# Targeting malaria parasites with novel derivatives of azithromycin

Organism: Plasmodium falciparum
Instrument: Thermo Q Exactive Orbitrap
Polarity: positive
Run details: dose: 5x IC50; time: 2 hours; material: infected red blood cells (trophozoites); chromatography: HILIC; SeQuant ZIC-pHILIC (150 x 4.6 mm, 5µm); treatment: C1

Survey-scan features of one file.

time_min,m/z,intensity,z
14.57,230.096,1.1e5,-
14.57,452.212,5.8e4,-
14.57,165.055,4.9e4,-
14.57,453.293,4.6e4,-
14.57,392.287,4.5e4,-
14.57,497.200,4.4e4,-
14.57,375.764,4.1e4,-
14.57,328.112,3.9e4,-
14.57,340.422,2.3e4,-
14.57,173.129,2.3e4,-
14.59,148.071,9.8e4,-
14.59,293.072,6.2e4,-
14.59,253.121,5.7e4,-
14.59,599.402,4.2e4,-
14.60,144.982,9.7e4,-
14.60,574.057,7.0e4,-
14.60,361.183,5.6e4,-
14.60,497.336,4.1e4,-
14.60,277.731,4.1e4,-
14.62,149.058,8.5e4,-
14.62,381.130,8.5e4,-
14.62,333.177,8.4e4,-
14.62,508.112,7.5e4,-
14.62,212.056,7.2e4,-
14.62,257.152,7.0e4,-
14.62,340.181,5.5e4,-
14.62,146.981,4.9e4,-
14.62,590.026,4.6e4,-
14.62,227.132,4.2e4,-
14.62,462.108,3.8e4,-
14.62,323.145,3.2e4,-
14.63,152.032,1.6e5,-
14.63,274.103,8.5e4,-
14.63,474.220,8.2e4,-
14.63,405.023,7.0e4,-
14.63,114.091,6.1e4,-
14.63,247.982,5.8e4,-
14.63,199.169,5.6e4,-
14.63,227.152,5.4e4,-
14.63,524.078,5.0e4,-
14.63,440.125,4.4e4,-
14.63,249.016,4.1e4,-
14.63,146.093,2.5e4,-
14.65,384.115,1.5e5,-
14.65,276.155,1.1e5,-
14.65,552.077,9.3e4,-
14.65,110.071,6.2e4,-
14.65,546.059,5.0e4,-
14.65,452.359,4.4e4,-
14.65,212.012,2.3e4,-
14.67,355.042,9.2e4,-
14.67,359.148,8.9e4,-
14.67,530.094,7.5e4,-
14.67,377.026,6.5e4,-
14.67,462.350,6.4e4,-
14.67,333.061,5.6e4,-
14.67,568.043,5.4e4,-
14.67,403.112,5.3e4,-
14.67,148.012,4.8e4,-
14.67,399.009,4.0e4,-
14.67,502.096,2.5e4,-
14.68,316.150,1.2e5,-
14.68,343.306,7.4e4,-
14.68,345.126,5.5e4,-
14.68,295.114,5.1e4,-
14.68,227.034,5.0e4,-
14.70,148.039,1.4e5,-
14.70,350.106,1.2e5,-
14.70,180.087,1.1e5,-
14.70,207.998,5.8e4,-
14.70,351.752,4.8e4,-
14.71,212.134,8.4e4,-
14.71,340.339,7.9e4,-
14.71,227.219,4.5e4,-
14.71,227.139,4.3e4,-
14.73,335.064,1.5e5,-
14.73,573.251,4.0e4,-
14.75,156.102,3.2e4,-
14.76,130.038,4.2e4,-
14.76,302.899,2.5e4,-
14.78,147.092,1.1e5,-
14.78,195.080,7.5e4,-
14.78,244.202,6.8e4,-
14.78,104.107,5.1e4,-
14.80,101.071,1.1e5,-
14.80,178.059,7.2e4,-
14.80,349.122,6.6e4,-
14.80,329.005,5.4e4,-
14.80,284.222,4.2e4,-
14.81,147.100,1.4e5,-
14.81,358.164,5.5e4,-
14.81,234.918,5.1e4,-
14.81,151.048,4.7e4,-
14.81,268.893,4.6e4,-
14.83,191.041,1.3e5,-
14.83,340.302,8.8e4,-
14.83,144.928,7.5e4,-
14.83,162.929,7.4e4,-
14.83,365.106,6.1e4,-
14.83,213.178,3.7e4,-
14.83,272.233,2.4e4,-
14.84,146.165,1.4e5,-
14.84,212.128,8.2e4,-
14.84,340.326,7.5e4,-
14.84,202.922,6.7e4,-
14.84,227.212,5.1e4,-
14.84,453.447,4.4e4,-
14.86,277.229,1.4e5,-
14.86,315.128,4.7e4,-
14.88,688.640,6.4e4,-
14.88,413.790,6.2e4,-
14.88,212.057,5.3e4,-
14.88,453.224,4.2e4,-
14.88,130.087,2.3e4,-
14.88,738.623,2.3e4,-
14.89,130.032,6.5e4,-
14.89,353.211,5.8e4,-
14.89,123.055,4.2e4,-
14.89,227.134,4.0e4,-
14.89,212.137,2.6e4,-
14.91,331.756,1.2e5,2
14.91,100.112,9.0e4,-
14.91,239.983,7.9e4,-
14.91,305.955,4.3e4,-
14.91,376.991,4.2e4,-
14.92,340.216,1.0e5,-
14.92,212.074,7.5e4,-
14.92,453.278,6.7e4,-
14.92,147.126,4.4e4,-
14.92,340.315,4.3e4,-
14.94,203.139,4.2e4,-
14.94,139.050,3.7e4,-
14.94,174.113,2.9e4,-
14.94,224.100,2.7e4,-
14.96,199.991,1.6e5,-
14.96,327.010,8.0e4,-
14.96,250.119,5.4e4,-
14.96,530.768,5.4e4,-
14.96,233.966,5.3e4,-
14.96,348.997,4.9e4,-
14.96,532.011,3.9e4,-
14.97,355.010,1.1e5,-
14.97,510.029,3.8e4,-
14.97,498.402,3.7e4,-
14.97,482.032,3.7e4,-
14.97,372.005,3.4e4,-
14.99,296.190,5.5e4,-
14.99,226.180,4.9e4,-
14.99,350.023,4.1e4,-
15.01,340.192,6.4e4,-
15.01,285.119,5.8e4,-
15.01,378.071,5.7e4,-
15.01,112.051,5.1e4,-
15.01,289.064,4.5e4,-
15.01,277.731,3.5e4,-
15.01,453.240,3.5e4,-
15.02,116.034,1.3e5,-
15.02,311.046,1.2e5,-
15.02,315.159,1.2e5,-
15.02,173.021,9.4e4,-
15.02,88.039,8.9e4,-
15.02,511.097,8.2e4,-
15.02,212.062,6.1e4,-
15.02,300.204,5.5e4,-
15.02,215.965,3.9e4,-
15.02,370.979,3.5e4,-
15.02,306.059,3.1e4,-
15.04,415.230,9.9e4,-
15.04,431.072,5.5e4,-
15.04,453.409,5.5e4,-
15.04,389.096,4.3e4,-
15.04,235.000,4.0e4,-
15.04,213.018,3.8e4,-
15.04,305.029,3.6e4,-
15.05,193.983,9.9e4,-
15.05,216.985,3.8e4,-
15.05,177.091,3.5e4,-
15.07,195.003,1.0e5,-
15.07,462.351,4.2e4,2
15.07,310.063,3.7e4,-
15.07,380.012,2.4e4,-
15.09,271.104,5.6e4,-
15.09,199.169,5.2e4,-
15.09,375.763,3.6e4,-
15.09,235.080,3.6e4,-
15.10,86.060,8.3e4,-
15.10,212.078,6.7e4,-
15.10,194.033,3.1e4,-
15.10,173.129,3.0e4,-
15.10,130.967,2.9e4,-
15.10,255.957,2.8e4,-
15.12,332.044,5.4e4,-
15.12,167.053,4.1e4,-
15.12,340.315,3.7e4,-
15.12,114.055,3.7e4,-
15.12,326.281,3.0e4,-
15.14,267.095,6.8e4,-
15.14,358.029,4.8e4,-
15.14,227.138,4.5e4,-
15.14,266.147,3.3e4,-
